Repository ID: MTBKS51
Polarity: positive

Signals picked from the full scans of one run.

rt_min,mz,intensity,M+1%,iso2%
7.93,317.040,6.0e1,-,-
7.95,482.212,1.2e2,29,-
7.95,518.094,7.0e1,-,-
7.97,519.106,4.4e1,-,-
7.98,128.949,9.2e1,-,-
7.98,186.956,9.2e1,-,-
7.98,335.051,6.2e1,-,-
8.04,111.983,5.1e1,-,-
8.07,141.954,5.6e1,-,-
8.09,186.954,9.6e1,-,-
8.12,102.011,4.0e1,-,-
8.16,154.985,4.0e1,-,-
8.17,335.058,4.1e1,-,-
8.18,228.191,6.0e1,-,-
8.21,228.191,5.6e1,-,-
8.23,149.952,4.3e1,-,-
8.28,661.240,6.6e1,-,-
8.36,141.958,6.5e1,-,-
8.42,154.989,4.0e1,-,-
8.46,387.174,6.3e1,33,-
8.54,186.952,7.9e1,-,-
8.60,154.985,5.4e1,-,-
8.64,149.951,4.6e1,-,-
8.65,111.982,4.2e1,-,-
8.79,154.989,3.8e1,-,-
8.81,158.000,1.1e2,-,-
8.82,676.263,5.7e1,-,-
8.82,171.988,3.9e1,-,-
8.85,141.956,5.7e1,-,-
8.90,409.151,1.2e2,-,-
8.90,676.251,4.4e1,-,-
8.90,826.250,9.6e1,-,-
8.90,154.989,4.7e1,-,-
8.90,440.083,4.5e1,-,-
8.90,129.053,3.9e1,-,-
8.90,321.036,3.9e1,-,-
8.91,489.226,1.4e2,-,-
8.91,369.161,1.1e2,28,-
8.91,827.253,9.2e1,46,-
8.91,795.322,8.6e1,-,-
8.91,268.116,5.5e1,-,-
8.91,490.220,4.9e1,-,-
8.91,433.233,4.8e1,-,-
8.91,797.303,4.7e1,-,-
8.91,471.240,3.9e1,-,-
8.91,724.202,3.8e1,-,-
8.92,419.216,9.8e1,-,-
8.92,488.254,8.1e1,-,-
8.92,482.101,3.8e1,-,-
8.93,486.086,1.4e2,-,-
8.93,147.062,5.0e1,-,-
8.94,425.127,1.3e2,-,-
8.94,487.091,9.0e1,-,-
8.94,811.298,4.6e1,64,-
8.95,455.208,4.4e1,-,-
8.96,432.228,1.4e2,-,-
8.98,795.315,6.1e1,-,-
8.98,489.098,3.7e1,-,-
9.00,475.246,6.2e1,-,-
9.02,141.957,6.3e1,-,-
9.04,475.241,6.0e1,-,-
9.06,149.949,3.9e1,-,-
9.07,369.160,6.5e1,-,-
9.07,795.322,4.1e1,-,-
9.09,433.237,5.3e1,-,-
9.14,488.248,5.6e1,-,-
9.16,149.952,5.4e1,-,-
9.16,111.979,4.1e1,-,-
9.17,111.982,3.8e1,-,-
9.20,288.281,8.5e1,-,-
9.20,369.163,6.9e1,-,-
9.21,186.953,7.5e1,-,-
9.23,186.957,6.9e1,-,-
9.25,242.279,7.0e1,-,-
9.31,369.159,5.0e1,-,-
9.36,149.949,4.3e1,-,-
9.39,486.093,5.1e1,-,-
9.40,149.952,5.1e1,-,-
9.41,487.093,3.9e1,-,-
9.42,488.250,4.1e1,-,-
9.42,487.083,3.8e1,39,-
9.43,791.364,5.7e1,34,-
9.44,389.174,7.3e1,-,-
9.45,154.986,4.5e1,-,-
9.46,288.284,6.0e1,-,-
9.48,151.946,3.7e1,-,-
9.52,149.950,5.8e1,-,-
9.56,128.949,7.5e1,-,-
9.56,102.505,3.7e1,-,-
9.59,186.954,8.6e1,-,-
9.60,151.950,3.8e1,-,-
9.61,111.981,3.8e1,-,-
9.69,154.989,4.2e1,-,-
9.74,112.014,6.5e1,-,-
9.74,151.951,3.9e1,-,-
9.79,141.956,5.7e1,-,-
9.83,154.986,4.6e1,-,-
9.85,242.278,3.8e1,-,-
9.86,139.986,3.9e1,-,-
9.94,141.959,6.1e1,-,-
9.94,149.951,6.1e1,-,-
9.95,347.289,3.7e1,-,-
10.00,135.114,1.2e2,15,-
10.00,337.227,1.0e2,-,-
10.00,297.236,7.7e1,-,-
10.01,191.175,1.2e2,20,-
10.01,209.186,4.9e1,-,-
10.01,332.274,4.7e1,-,-
10.05,151.948,4.4e1,-,-
10.10,341.260,5.8e1,-,-
10.10,376.297,1.0e2,-,-
10.11,390.312,1.6e2,31,-
10.12,381.252,1.1e2,-,-
10.17,128.949,5.8e1,-,-
10.18,141.956,5.8e1,-,-
10.19,151.950,3.8e1,-,-
10.21,337.233,7.6e1,-,-
10.27,354.274,6.6e1,-,-
10.32,337.226,6.6e1,-,-
10.38,376.299,6.6e1,-,-
10.41,297.237,4.8e1,-,-
10.54,376.297,4.8e1,-,-
10.55,391.313,4.1e1,-,-
10.57,151.949,4.0e1,-,-
10.63,191.179,4.3e1,-,-
10.65,390.315,8.8e1,-,-
10.67,149.951,7.0e1,-,-
10.72,139.986,4.0e1,-,-
10.73,184.983,4.0e1,-,-
10.84,141.957,5.9e1,-,-
10.85,130.964,5.8e1,-,-
10.85,141.961,5.6e1,-,-
10.90,200.196,4.8e1,-,-
10.91,354.277,6.5e1,-,-
10.98,151.950,4.7e1,-,-
11.03,186.956,7.4e1,-,-
11.04,151.945,4.1e1,-,-
11.06,184.983,4.0e1,-,-
11.09,151.949,5.3e1,-,-
11.09,154.984,4.2e1,-,-
11.09,149.949,6.3e1,-,-
11.12,200.196,3.7e1,-,-
11.15,139.984,4.5e1,-,-
11.16,130.006,6.2e1,-,-
11.21,141.955,4.4e1,-,-
11.22,184.984,4.5e1,-,-
11.24,186.957,6.4e1,-,-
11.37,141.956,4.3e1,-,-
11.42,184.983,4.0e1,-,-
11.43,141.959,6.6e1,-,-
11.45,110.016,5.6e1,-,-
11.52,149.951,7.8e1,-,-
11.53,139.986,5.2e1,-,-
11.56,184.983,4.8e1,-,-
11.64,186.957,6.0e1,-,-
11.65,139.987,5.3e1,-,-
11.69,184.981,4.8e1,-,-
11.74,186.958,5.8e1,-,-
11.74,379.294,3.9e1,-,-
11.77,335.270,6.1e1,-,-
11.78,186.956,5.5e1,-,-
11.79,440.355,7.3e1,-,-
11.83,616.455,4.3e1,-,-
11.84,410.337,4.6e1,-,-
11.86,139.985,6.0e1,-,-
11.89,379.299,5.2e1,-,-
11.90,186.958,5.4e1,-,-
11.90,366.313,5.1e1,-,-
11.91,401.279,3.8e1,-,-
11.92,440.349,1.0e2,-,-
11.97,151.948,4.7e1,-,-
11.97,141.956,5.6e1,-,-
11.97,529.402,3.8e1,-,-
11.99,186.963,5.9e1,-,-
12.02,572.420,6.3e1,-,-
12.02,184.984,4.9e1,-,-
12.05,396.323,5.2e1,-,-
12.06,186.957,6.2e1,-,-
12.06,498.389,5.7e1,-,-
12.08,484.374,1.2e2,-,-
12.08,528.398,9.2e1,-,-
12.09,484.368,1.3e2,-,-
12.10,366.312,5.4e1,-,-
12.10,379.296,4.8e1,-,-
12.13,335.270,7.4e1,-,-
12.13,401.285,3.8e1,-,-
12.15,379.297,5.6e1,-,-
12.15,616.460,4.4e1,-,-
12.19,410.339,6.9e1,-,-
12.19,572.425,7.3e1,-,-
12.22,484.375,1.3e2,34,-
12.22,616.448,5.0e1,-,-
12.22,542.415,4.7e1,-,-
12.24,184.981,5.7e1,-,-
12.25,335.270,6.8e1,-,-
12.26,396.326,6.3e1,-,-
12.27,141.959,4.2e1,-,-
12.28,556.426,4.5e1,-,-
12.29,396.319,5.9e1,-,-
12.29,186.965,4.9e1,-,-
